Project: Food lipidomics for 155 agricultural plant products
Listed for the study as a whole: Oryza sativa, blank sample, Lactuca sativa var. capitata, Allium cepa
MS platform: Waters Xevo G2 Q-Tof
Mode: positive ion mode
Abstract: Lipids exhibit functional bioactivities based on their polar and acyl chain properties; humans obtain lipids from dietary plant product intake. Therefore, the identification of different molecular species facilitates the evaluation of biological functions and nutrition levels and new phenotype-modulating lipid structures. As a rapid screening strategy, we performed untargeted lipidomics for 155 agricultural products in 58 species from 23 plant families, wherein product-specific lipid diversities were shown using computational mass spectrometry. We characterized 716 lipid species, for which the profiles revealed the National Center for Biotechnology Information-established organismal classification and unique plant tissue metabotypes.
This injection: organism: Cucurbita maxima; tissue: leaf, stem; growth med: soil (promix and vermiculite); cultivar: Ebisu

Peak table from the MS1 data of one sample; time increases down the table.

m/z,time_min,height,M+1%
761.616,12.01,3.9e2,-
153.130,12.01,3.2e2,-
149.022,12.01,8.6e2,-
871.568,12.01,6.5e2,67
536.449,12.01,3.4e2,-
826.832,12.02,4.9e2,-
790.656,12.02,4.2e2,-
1062.991,12.02,5.4e2,-
392.292,12.02,4.0e2,-
712.491,12.03,4.4e2,-
241.197,12.03,3.0e2,-
149.026,12.03,7.2e2,-
371.315,12.03,3.3e2,-
207.158,12.04,3.8e2,-
1063.991,12.04,3.6e2,-
945.956,12.04,3.2e2,-
690.492,12.05,5.8e2,-
710.457,12.05,5.1e2,-
689.505,12.05,3.1e2,-
1016.835,12.06,3.4e2,-
149.023,12.06,7.2e2,-
149.933,12.07,1.1e3,-
756.548,12.07,4.5e2,-
111.091,12.07,3.9e2,-
338.347,12.07,3.1e2,-
871.562,12.08,8.4e2,-
1051.993,12.08,1.3e3,-
241.207,12.08,4.5e2,-
167.034,12.08,4.1e2,-
872.584,12.08,3.5e2,43
789.630,12.09,5.3e2,-
716.515,12.09,3.8e2,-
671.459,12.09,6.1e2,-
409.377,12.09,4.7e2,-
190.952,12.09,4.7e2,-
149.026,12.10,8.4e2,-
800.821,12.10,6.3e2,-
894.551,12.10,3.2e2,-
241.201,12.10,4.3e2,-
125.109,12.10,3.4e2,-
